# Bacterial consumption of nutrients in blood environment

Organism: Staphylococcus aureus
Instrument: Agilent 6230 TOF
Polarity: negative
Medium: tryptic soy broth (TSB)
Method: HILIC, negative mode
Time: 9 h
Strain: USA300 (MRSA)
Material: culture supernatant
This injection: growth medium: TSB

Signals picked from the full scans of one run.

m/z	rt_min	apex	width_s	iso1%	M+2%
628.270	12.81	1.2e4	4	-	-
606.288	12.81	1.1e4	5	-	-
550.255	12.81	1.1e4	5	-	-
593.340	12.81	8.5e3	4	-	-
772.403	12.81	5.8e3	4	-	-
581.288	12.83	9.5e3	5	-	-
270.954	12.83	7.1e3	35	-	-
170.832	12.84	2.9e4	8	-	-
172.830	12.84	2.4e4	9	-	-
168.835	12.84	1.9e4	8	-	-
174.827	12.84	1.2e4	7	-	-
528.269	12.84	1.2e4	7	32	-
549.312	12.84	6.0e3	8	-	-
805.431	12.86	2.0e4	5	42	-
434.228	12.86	8.2e3	5	-	-
501.261	12.86	6.4e3	7	-	-
758.439	12.86	5.9e3	4	69	-
677.371	12.86	5.7e3	13	-	-
436.229	12.86	5.3e3	5	-	-
574.190	12.88	1.6e4	5	30	37
754.330	12.88	1.0e4	5	36	-
388.173	12.88	5.6e3	5	-	-
584.221	12.88	5.3e3	5	-	-
90.136	12.89	1.0e4	18	-	-
705.230	12.89	6.9e3	5	-	-
208.933	12.91	1.5e4	15	-	-
1021.618	12.93	7.1e3	6	-	-
351.080	12.93	6.7e3	76	-	-
757.455	12.94	6.8e3	4	-	-
399.236	12.96	7.2e3	5	-	-
663.267	12.98	7.2e3	5	-	-
1011.507	12.99	2.1e4	5	64	23
485.225	12.99	1.4e4	5	30	-
1033.492	12.99	1.3e4	6	-	-
838.453	12.99	8.0e3	5	141	-
323.071	12.99	6.5e3	194	-	-
1091.449	13.01	5.4e3	6	54	55
90.127	13.03	1.0e4	10	-	-
781.422	13.04	1.4e4	6	41	47
210.960	13.06	1.3e4	18	-	-
1037.996	13.06	7.2e3	31	-	-
241.961	13.06	6.5e3	9	-	-
307.937	13.09	1.2e4	155	-	-
885.503	13.09	6.1e3	5	55	-
137.007	13.09	6.1e3	70	-	-
179.980	13.09	5.7e3	29	-	-
757.446	13.11	3.2e4	5	46	-
592.274	13.11	5.9e3	7	69	-
246.959	13.13	2.4e4	38	-	-
324.941	13.13	2.3e4	41	-	-
298.048	13.13	6.3e3	21	-	-
232.940	13.13	5.6e3	15	-	-
198.944	13.14	1.0e4	16	-	-
298.931	13.14	8.0e3	10	-	-
152.978	13.14	7.8e3	27	-	-
622.285	13.14	7.5e3	5	38	-
264.937	13.16	1.3e4	162	-	-
214.960	13.18	1.7e4	40	-	-
168.948	13.18	1.5e4	42	-	-
296.946	13.18	1.3e4	12	-	-
196.943	13.19	2.6e4	42	-	-
254.971	13.19	6.0e3	19	-	-
212.963	13.21	2.0e4	43	-	-
298.049	13.21	5.6e3	53	-	-
136.889	13.23	1.2e4	53	-	-
1021.611	13.23	7.7e3	12	-	-
222.983	13.24	7.0e3	41	-	-
359.105	13.24	5.3e3	11	-	-
414.989	13.26	6.6e3	8	-	-
220.924	13.26	6.3e3	13	-	-
222.904	13.28	7.5e3	43	-	-
272.964	13.28	7.0e3	156	-	-
308.940	13.29	1.8e4	75	12	-
154.911	13.29	7.5e3	19	-	-
134.890	13.31	3.0e4	161	-	-
292.940	13.31	7.6e3	158	-	-
374.923	13.33	1.8e4	151	-	-
267.847	13.33	8.6e3	147	-	-
246.925	13.34	2.6e4	39	-	-
296.905	13.34	1.4e4	9	-	-
144.922	13.36	3.1e4	164	-	-
198.943	13.36	1.1e4	24	-	-
90.139	13.39	9.7e3	6	-	-
298.923	13.39	7.4e3	17	-	-
314.926	13.39	7.0e3	11	-	-
298.047	13.39	6.2e3	16	-	-
236.961	13.41	1.1e4	14	-	-
314.931	13.41	6.0e3	12	-	-
985.461	13.43	7.1e3	14	103	-
1050.982	13.46	7.6e3	16	-	-
407.167	13.46	6.2e3	44	-	-
186.917	13.48	7.2e3	36	-	-
174.979	13.48	7.1e3	25	-	-
280.937	13.51	1.3e4	157	-	-
1051.484	13.51	8.7e3	15	110	-
217.864	13.54	6.1e3	152	-	-
220.923	13.56	5.5e3	40	-	-
296.976	13.61	1.3e4	120	-	-
215.870	13.61	9.6e3	153	-	-
90.139	13.64	1.0e4	11	-	-
157.864	13.64	5.8e3	145	-	-
296.905	13.68	1.4e4	13	-	-
209.833	13.69	1.8e4	142	-	-
296.908	13.69	1.4e4	118	-	-
258.818	13.69	1.0e4	142	-	-
252.987	13.69	6.4e3	37	-	-
153.867	13.73	1.0e4	140	-	-
259.815	13.74	4.0e4	141	-	-
246.928	13.74	1.9e4	113	-	-
154.904	13.74	7.2e3	18	-	-
270.950	13.74	7.1e3	11	-	-
357.030	13.76	9.2e3	22	-	-
155.866	13.81	7.3e3	141	-	-
163.896	13.86	9.2e3	158	-	-
261.812	13.89	7.3e3	61	-	-
235.031	13.93	5.8e3	74	-	-
136.888	13.96	9.1e3	105	-	-
265.851	13.98	1.2e4	156	-	-
1037.991	13.98	8.2e3	46	-	-
252.984	13.98	7.0e3	38	-	-
222.895	13.99	5.7e3	31	-	-
116.928	14.03	1.1e4	144	-	-
270.951	14.04	7.5e3	7	-	-
298.908	14.04	7.0e3	41	-	-
90.140	14.06	1.0e4	21	-	-
90.134	14.11	1.0e4	11	-	-
156.014	14.11	5.9e3	234	-	-
162.907	14.14	2.0e4	11	-	-
357.024	14.14	7.4e3	6	-	-
315.832	14.16	1.8e4	137	-	-
301.834	14.18	5.3e3	137	-	-
111.873	14.19	8.7e3	15	-	-
252.983	14.23	7.1e3	58	-	-
357.028	14.28	8.6e3	25	-	-
174.980	14.31	8.2e3	51	-	-
154.897	14.34	7.1e3	16	-	-
406.902	14.34	6.5e3	67	-	-
90.139	14.36	1.1e4	14	-	-
414.976	14.39	7.7e3	35	-	-
253.828	14.41	8.8e3	140	-	-
299.837	14.43	6.6e3	129	-	-
1022.791	14.46	5.8e3	19	-	-
256.821	14.48	1.1e4	141	-	-
171.831	14.48	1.0e4	119	-	-
241.824	14.48	9.9e3	112	-	-
1021.651	14.51	7.3e3	9	-	-
210.931	14.58	1.8e4	21	-	-
257.954	14.61	6.2e3	5	-	-
167.835	14.64	1.0e4	118	-	-
168.835	14.68	3.3e4	117	-	-
174.827	14.68	1.9e4	119	-	-
90.136	14.68	1.1e4	9	-	-
414.974	14.68	7.8e3	12	-	-
111.870	14.69	8.6e3	11	-	-
212.962	14.74	7.3e3	19	-	-
268.800	14.74	6.0e3	78	-	-
365.034	14.74	5.3e3	145	-	-
1037.999	14.76	9.2e3	156	-	-
218.960	14.81	1.0e4	154	-	-
111.865	14.81	8.9e3	8	-	-
340.926	14.81	8.2e3	143	-	-
174.979	14.86	7.3e3	11	-	-
298.904	14.86	6.4e3	18	-	-
137.006	14.88	6.1e3	96	-	-
213.879	14.94	6.6e3	119	-	-
358.927	14.98	1.8e4	146	-	-
257.954	14.98	6.4e3	18	-	-
288.860	15.01	7.2e3	114	-	-
164.937	15.04	9.5e3	10	-	-
357.017	15.04	6.4e3	9	-	-
176.826	15.04	6.1e3	120	-	-
222.883	15.04	5.4e3	13	-	-
90.135	15.08	1.2e4	14	-	-
212.962	15.09	7.1e3	11	-	-
90.140	15.11	1.1e4	6	-	-
135.970	15.13	3.1e4	138	-	-
488.986	15.13	5.6e3	154	-	-
252.981	15.19	7.3e3	27	-	-
298.904	15.21	6.7e3	30	-	-
414.971	15.29	7.5e3	39	-	-
91.615	15.31	5.4e3	9	-	-
189.857	15.34	1.7e4	114	-	-
154.893	15.34	7.9e3	39	-	-
158.845	15.39	2.9e4	138	-	-
317.830	15.39	1.3e4	137	20	-
239.827	15.39	1.1e4	141	-	-
269.130	15.39	6.0e3	80	-	-
203.844	15.39	5.3e3	96	-	-
199.804	15.41	2.0e4	141	-	-
175.980	15.43	1.5e4	139	-	-
174.982	15.43	7.8e3	10	-	-
172.830	15.44	3.8e4	119	-	-
195.810	15.44	3.5e4	140	-	-
261.813	15.44	6.7e3	91	-	-
424.904	15.44	5.6e3	129	-	-
187.860	15.46	2.5e4	113	-	-
330.920	15.46	1.3e4	129	-	-
197.807	15.48	4.1e4	140	-	-
238.858	15.48	2.0e4	123	-	-
240.855	15.48	1.3e4	120	-	-
